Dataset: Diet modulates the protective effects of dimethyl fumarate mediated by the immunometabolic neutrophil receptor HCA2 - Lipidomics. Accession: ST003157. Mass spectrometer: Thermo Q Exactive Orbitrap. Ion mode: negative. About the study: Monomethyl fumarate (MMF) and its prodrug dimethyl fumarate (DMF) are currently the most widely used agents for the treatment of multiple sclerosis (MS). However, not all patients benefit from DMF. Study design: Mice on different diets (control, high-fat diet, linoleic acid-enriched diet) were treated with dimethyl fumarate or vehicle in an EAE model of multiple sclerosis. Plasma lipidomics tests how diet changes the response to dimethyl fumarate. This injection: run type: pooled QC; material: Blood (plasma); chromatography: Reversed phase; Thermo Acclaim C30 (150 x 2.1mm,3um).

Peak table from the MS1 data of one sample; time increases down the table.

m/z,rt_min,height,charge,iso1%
526.8536,1.23,3.3e5,-,-
676.7238,1.26,3.8e5,-,-
564.7551,1.26,3.8e5,-,-
442.8926,1.26,1.8e5,-,-
462.7333,1.28,3.6e5,-,-
261.0616,1.31,1.3e5,-,-
725.0239,1.40,2.9e5,-,-
333.0222,1.40,2.5e5,-,-
747.0070,1.44,3.5e5,-,-
957.1784,1.53,3.6e5,-,-
301.0075,1.58,2.7e5,-,-
1309.2035,1.58,2.2e5,-,-
1033.0790,1.58,1.8e5,-,-
497.1664,1.61,3.3e5,-,-
293.1752,1.61,2.1e5,-,-
309.0402,1.64,2.8e5,-,-
973.1445,1.64,2.5e5,-,-
719.0075,1.64,2.3e5,-,-
346.0549,1.64,1.6e5,-,-
1070.0238,1.64,1.4e5,-,-
697.0243,1.64,1.4e5,-,-
995.1276,1.67,3.0e5,-,-
988.1072,1.67,2.8e5,-,-
1055.0603,1.67,1.8e5,-,-
343.0023,1.67,1.7e5,-,-
395.2429,1.70,2.4e5,-,-
348.9977,1.70,1.6e5,-,-
994.1217,1.73,2.1e5,-,-
1026.0580,1.73,1.8e5,-,-
1054.0552,1.73,1.7e5,-,-
1076.0397,1.73,1.5e5,-,-
718.0013,1.73,1.3e5,-,-
951.1616,1.73,1.3e5,-,-
431.2196,1.73,1.3e5,-,-
313.2377,1.73,1.2e5,-,-
675.0387,1.73,1.2e5,-,-
950.1589,1.73,1.1e5,-,-
1085.9933,1.73,8.6e4,-,-
311.2219,1.73,7.5e4,-,-
1003.0713,1.75,1.1e5,-,-
972.1387,1.77,1.8e5,-,-
343.9726,1.77,1.7e5,-,-
1047.0337,1.77,1.4e5,-,-
420.2172,1.77,9.1e4,-,-
739.9876,1.77,8.2e4,-,-
424.2462,1.79,1.1e5,-,-
298.0089,1.79,1.1e5,-,-
1069.0160,1.79,1.0e5,-,-
1092.0064,1.79,1.0e5,-,-
329.0383,1.79,7.2e4,-,-
1048.0403,1.82,1.9e5,-,-
478.1976,1.82,9.6e4,-,-
368.9842,1.82,9.2e4,-,-
1107.9765,1.84,7.7e4,-,-
1060.0674,1.84,7.3e4,-,-
680.0489,1.86,2.5e5,-,-
702.0311,1.86,1.8e5,-,-
425.0165,1.86,5.6e4,-,-
711.9850,1.89,1.4e5,1,57
343.0620,1.89,1.2e5,-,-
733.9700,1.89,1.1e5,-,-
1064.0099,1.89,9.9e4,-,-
1084.9856,1.89,7.5e4,-,-
557.2379,1.92,2.1e5,-,-
403.0647,1.92,7.4e4,-,-
352.9963,1.92,4.3e4,-,-
283.1909,1.95,1.1e5,-,-
277.1803,1.97,1.7e5,-,-
309.2064,1.97,5.6e4,-,-
688.9965,2.00,2.3e5,-,-
418.9989,2.00,1.1e5,-,-
785.9834,2.00,6.4e4,-,-
1077.9653,2.00,6.1e4,-,-
667.1544,2.00,5.3e4,-,-
724.0139,2.02,9.2e4,-,-
1056.9879,2.02,8.0e4,-,-
1055.9809,2.02,6.3e4,-,-
715.0645,2.02,5.4e4,-,-
377.2690,2.04,1.4e5,-,-
1055.0618,2.04,7.4e4,-,-
840.9396,2.04,5.7e4,-,-
485.0680,2.06,6.6e4,-,-
675.0379,2.06,5.9e4,-,-
434.9717,2.09,8.2e4,-,-
1041.0207,2.11,6.1e4,-,-
710.9783,2.13,2.3e5,-,-
1090.9991,2.13,6.4e4,-,-
486.9858,2.13,4.0e4,-,-
586.3145,2.16,2.5e5,1,32
772.9521,2.16,9.9e4,-,-
778.9660,2.16,8.2e4,-,-
801.9563,2.16,5.4e4,-,-
850.9317,2.16,5.2e4,-,-
285.2067,2.16,3.5e4,-,-
526.2929,2.18,1.3e5,-,-
315.2533,2.21,6.8e4,-,-
547.9565,2.26,7.3e4,-,-
396.1455,2.26,3.3e4,-,-
502.2932,2.29,2.5e5,1,22
580.2860,2.29,1.0e5,-,-
630.3018,2.29,4.9e4,-,-
615.9438,2.29,4.2e4,-,-
452.2775,2.32,3.7e5,1,27
521.9900,2.32,2.2e5,-,-
391.2847,2.37,2.7e5,1,28
421.2259,2.37,2.2e5,-,-
595.2879,2.37,1.7e5,1,32
532.2673,2.37,4.4e4,-,-
327.2321,2.45,2.3e5,-,-
680.3177,2.45,2.1e5,-,-
606.3018,2.45,1.4e5,-,-
1057.6455,2.49,2.1e5,-,-
441.2514,2.51,2.6e5,-,-
1199.6497,2.54,3.2e5,1,69
724.3045,2.54,2.8e5,-,-
887.3249,2.54,2.6e5,-,-
1243.6312,2.59,3.5e5,-,-
632.3558,2.59,1.8e5,-,-
1406.6595,2.59,1.8e5,-,-
710.2581,2.63,3.7e5,-,-
1383.6568,2.63,2.2e5,-,-
344.0028,2.63,1.7e5,-,-
664.2535,2.67,3.4e5,-,-
554.3000,2.67,2.8e5,-,-
581.3195,2.67,1.5e5,-,-
646.3329,2.67,1.3e5,-,-
361.1627,2.67,1.2e5,-,-
886.3155,2.72,3.0e5,-,-
768.2912,2.72,3.0e5,-,-
466.2922,2.72,2.0e5,-,-
552.3296,2.85,2.6e5,-,-
492.3087,2.85,1.4e5,-,-
658.3332,2.87,1.8e5,1,50
347.0022,2.87,7.3e4,-,-
316.0439,2.87,6.1e4,-,-
1127.6480,2.87,4.9e4,-,-
305.2477,2.90,1.8e5,-,-
336.8581,2.90,1.3e5,-,-
329.0462,2.90,1.1e5,-,-
311.1679,2.90,8.5e4,-,-
401.0856,2.93,2.7e5,-,-
329.2477,2.93,7.3e4,-,-
754.2468,2.93,5.3e4,-,-
301.0072,2.93,3.5e4,-,-
760.2095,2.98,3.7e5,-,-
656.0198,3.02,3.6e5,-,-
620.0529,3.06,2.4e5,-,-
686.2603,3.10,3.2e5,-,-
839.3256,3.10,3.2e5,-,-
530.3024,3.10,2.7e5,-,-
1335.6621,3.10,2.4e5,-,-
640.2543,3.10,2.2e5,-,-
293.1751,3.10,1.9e5,-,-
1085.6775,3.14,3.7e5,-,-
1625.9948,3.14,2.8e5,-,-
1197.6500,3.20,3.5e5,-,-
580.3607,3.25,3.1e5,-,-
361.1624,3.25,1.8e5,-,-
1230.7101,3.29,3.6e5,-,-
1163.7267,3.29,3.2e5,-,-
606.2487,3.29,3.0e5,-,-
1223.6670,3.29,2.6e5,-,-
484.3305,3.34,1.6e5,-,-
770.3077,3.34,1.5e5,-,-
611.3304,3.39,2.4e5,-,-
321.2097,3.44,1.1e5,-,-
1971.1980,3.44,9.2e4,-,-
1838.1205,3.47,1.2e5,1,98
1882.1466,3.47,1.1e5,1,99
653.4055,3.51,1.2e5,1,41
464.3138,3.51,9.6e4,-,-
701.4272,3.51,5.1e4,-,-
378.2409,3.51,4.9e4,-,-
307.2639,3.51,3.7e4,-,-
554.3093,3.51,3.3e4,-,-
693.8875,3.51,2.8e4,-,-
1794.0936,3.55,1.2e5,1,93
691.3975,3.55,5.9e4,-,-
718.4175,3.55,2.9e4,-,-
1750.0688,3.58,9.9e4,1,90
1706.0425,3.58,9.4e4,1,92
1662.0186,3.58,8.1e4,1,74
547.9569,3.58,6.2e4,-,-
410.2697,3.58,5.5e4,1,41
366.9840,3.58,4.7e4,-,-
387.1558,3.58,3.3e4,-,-
594.3394,3.58,2.8e4,-,-
1617.9913,3.61,5.9e4,1,97
434.9717,3.61,3.4e4,-,-
269.2484,3.61,2.8e4,-,-
1365.9728,3.61,2.7e4,-,-
586.1659,3.61,2.7e4,-,-
494.2886,3.65,9.6e4,1,20
436.2830,3.65,7.4e4,-,-
622.3337,3.65,5.2e4,-,-
1573.9678,3.65,4.5e4,1,93
413.3059,3.65,3.3e4,-,-
568.1765,3.65,3.2e4,-,-
690.3212,3.65,2.9e4,-,-
676.1622,3.69,3.9e4,1,48
1529.9407,3.69,3.7e4,-,-
602.1621,3.73,3.6e5,1,31
552.3669,3.73,2.5e5,1,30
492.3455,3.73,2.5e5,1,25
1229.3308,3.73,1.3e5,1,83
580.3619,3.73,1.1e5,1,38
750.1369,3.73,8.8e4,1,39
674.1840,3.73,8.7e4,1,30
674.2190,3.73,7.9e4,1,35
658.1725,3.73,6.4e4,1,34
524.2986,3.73,4.9e4,-,-
466.2936,3.73,3.9e4,-,-
625.8997,3.73,3.7e4,-,-
818.1246,3.73,3.2e4,-,-
540.1611,3.73,2.9e4,-,-
599.3198,3.76,3.5e5,1,25
663.9942,3.76,1.6e5,1,29
682.1491,3.76,1.1e5,1,51
603.1135,3.76,1.1e5,1,36
620.1037,3.76,1.0e5,1,37
748.0355,3.76,7.8e4,-,-
520.3403,3.76,6.9e4,-,-
593.0849,3.76,6.0e4,-,-
703.0386,3.76,6.0e4,-,-
520.3042,3.76,3.8e4,-,-
598.8525,3.76,3.1e4,-,-
646.0269,3.76,3.1e4,-,-
760.0927,3.76,2.9e4,-,-
636.1440,3.76,2.7e4,-,-
659.9996,3.79,3.6e5,1,47
635.0595,3.79,3.2e5,1,50
625.0306,3.79,3.2e5,1,65
720.0105,3.79,2.7e5,1,70
1162.1634,3.79,2.4e5,1,76
1160.1645,3.79,2.1e5,1,90
780.9899,3.79,2.1e5,1,60
654.0583,3.79,1.3e5,1,62
770.9610,3.79,1.1e5,1,46
668.0331,3.79,1.0e5,1,51
571.1112,3.79,8.9e4,1,37
684.0326,3.79,8.5e4,1,60
696.4522,3.79,8.0e4,1,35
644.0290,3.79,6.7e4,-,-
513.0628,3.79,5.6e4,-,-
390.2678,3.79,5.6e4,-,-
402.9737,3.79,5.5e4,-,-
697.3560,3.79,5.4e4,-,-
387.0339,3.79,5.4e4,-,-
581.1401,3.79,5.3e4,-,-
606.0575,3.79,4.6e4,-,-
622.0518,3.79,4.4e4,-,-
297.0467,3.79,3.4e4,-,-
608.8078,3.79,3.4e4,-,-
540.8206,3.79,3.2e4,-,-
618.7638,3.79,3.0e4,-,-
624.1440,3.79,2.7e4,-,-
678.0804,3.82,3.6e5,1,53
730.0396,3.82,3.5e5,1,68
694.0727,3.82,3.0e5,1,51
882.2306,3.82,9.9e4,-,-
694.1086,3.82,9.4e4,1,63
336.8584,3.82,8.8e4,-,-
489.2772,3.82,8.8e4,1,46
472.8328,3.82,6.1e4,-,-
884.2295,3.82,5.7e4,-,-
486.8487,3.82,4.9e4,-,-
768.1094,3.82,4.8e4,-,-
467.3161,3.82,4.2e4,-,-
558.3562,3.82,3.9e4,-,-
497.2936,3.82,3.8e4,-,-
862.2608,3.85,3.5e5,1,74
694.4301,3.85,1.8e5,1,33
424.2852,3.85,9.1e4,-,-
890.2912,3.85,9.0e4,1,62
634.4090,3.85,8.9e4,1,28
311.1683,3.85,8.7e4,-,-
535.4001,3.85,5.3e4,-,-
365.2360,3.85,5.3e4,-,-
618.3774,3.85,4.3e4,-,-
476.7753,3.85,4.0e4,-,-
326.1872,3.85,3.1e4,-,-
748.3621,3.85,2.9e4,-,-
378.1530,3.85,2.9e4,-,-
1112.2615,3.87,4.4e4,-,-
918.2542,3.87,3.3e4,-,-
353.1999,3.87,2.8e4,-,-
615.9445,3.91,2.8e4,-,-
782.2794,3.97,2.4e5,-,-
872.2494,3.97,2.2e5,-,-
565.1874,3.97,2.0e5,-,-
850.2665,3.97,1.4e5,1,51
353.2479,3.97,9.3e4,-,-
419.2564,3.97,9.0e4,-,-
889.3420,3.97,7.3e4,-,-
438.0979,3.97,5.3e4,-,-
652.3220,3.97,5.0e4,-,-
1081.6957,4.01,3.2e5,-,-
668.2866,4.01,2.8e5,1,38
1191.6492,4.01,2.8e5,-,-
1149.6819,4.01,2.6e5,1,88
1327.6213,4.01,2.6e5,1,57
1390.7191,4.01,2.5e5,1,93
1217.6700,4.01,2.3e5,1,66
1241.7138,4.01,2.1e5,-,-
361.1626,4.01,2.0e5,1,27
637.4098,4.01,2.0e5,-,-
728.3074,4.01,1.9e5,-,-
325.1839,4.01,1.7e5,-,-
509.2881,4.01,1.7e5,-,-
1309.7005,4.01,1.7e5,-,-
293.1755,4.01,1.7e5,-,-
814.2170,4.01,1.3e5,1,42
680.3750,4.01,1.3e5,-,-
1312.6686,4.01,1.2e5,-,-
1285.6538,4.01,1.2e5,1,70
1271.7226,4.01,1.2e5,-,-
481.3314,4.01,1.2e5,-,-
622.2818,4.01,1.0e5,-,-
720.3119,4.01,9.4e4,-,-
766.3057,4.01,9.0e4,-,-
711.4475,4.01,8.9e4,-,-
653.3388,4.01,8.1e4,-,-
612.3881,4.04,3.1e5,1,40
867.3588,4.04,2.8e5,1,57
568.3979,4.04,2.7e5,-,-
1117.7392,4.04,2.7e5,-,-
1458.7066,4.04,2.7e5,-,-
1955.0216,4.04,2.5e5,1,57
626.3200,4.04,2.5e5,-,-
606.3016,4.04,2.0e5,-,-
1431.6603,4.04,1.9e5,1,131
303.2323,4.04,1.8e5,-,-
908.2993,4.04,1.6e5,1,36
935.3454,4.04,1.6e5,1,39
650.3645,4.04,1.5e5,-,-
585.3505,4.04,1.4e5,-,-
1244.6830,4.04,1.4e5,-,-
1071.3199,4.04,1.3e5,-,-
786.3387,4.04,1.3e5,-,-
1003.3330,4.04,1.2e5,-,-
694.3070,4.04,1.2e5,-,-
1499.6505,4.04,1.1e5,-,-
1025.3149,4.04,1.0e5,-,-
890.3464,4.04,8.4e4,-,-
414.3375,4.04,8.4e4,-,-
405.1890,4.04,8.4e4,-,-
1044.2746,4.04,8.3e4,-,-
957.3286,4.04,8.2e4,1,88
628.3181,4.04,8.2e4,-,-
1063.6864,4.04,8.0e4,-,-
309.2793,4.04,7.6e4,-,-
762.2936,4.04,7.6e4,-,-
816.5372,4.04,7.4e4,-,-
854.3259,4.04,6.9e4,-,-
1093.3038,4.04,6.0e4,-,-
299.2587,4.04,4.9e4,-,-
804.2613,4.09,3.0e5,1,46
564.3308,4.09,1.3e5,-,-
882.2054,4.09,1.1e5,-,-
508.3088,4.09,1.1e5,-,-
769.1500,4.09,8.5e4,-,-
940.2370,4.09,7.9e4,-,-
713.1311,4.14,1.1e5,-,-
976.2874,4.14,8.4e4,-,-
405.1059,4.17,4.8e4,-,-
540.8220,4.17,3.9e4,-,-
625.9027,4.17,2.8e4,-,-
497.2234,4.20,3.6e4,-,-
825.1099,4.22,2.7e5,1,48
842.0997,4.22,9.0e4,1,52
797.1147,4.22,4.2e4,1,52
398.2345,4.24,2.2e5,-,-
441.2041,4.24,1.8e5,1,28
988.3140,4.24,6.3e4,1,59
768.0945,4.24,5.4e4,1,66
815.0812,4.24,5.3e4,1,46
744.0503,4.26,2.7e5,1,63
655.1614,4.26,1.6e5,1,50
645.1324,4.26,7.8e4,1,53
313.0791,4.26,7.4e4,-,-
752.0995,4.26,6.2e4,1,60
804.0618,4.26,5.3e4,1,69
734.0213,4.26,4.3e4,1,60
1272.2285,4.26,3.7e4,1,103
395.2447,4.26,3.5e4,1,32
794.0331,4.26,3.4e4,1,63
297.0476,4.26,3.1e4,-,-
396.2189,4.29,3.2e5,1,25
494.3290,4.29,5.0e4,-,-
605.2407,4.29,3.9e4,-,-
583.2583,4.31,1.1e5,1,38
457.0846,4.31,5.6e4,-,-
589.4496,4.31,3.7e4,1,33
859.5401,4.31,3.0e4,1,68
466.3343,4.34,7.0e4,1,33
699.0529,4.34,4.4e4,1,59
709.0813,4.34,4.3e4,1,62
522.3230,4.37,8.7e4,1,24
724.4870,4.37,3.7e4,1,49
522.3587,4.39,2.8e5,1,30
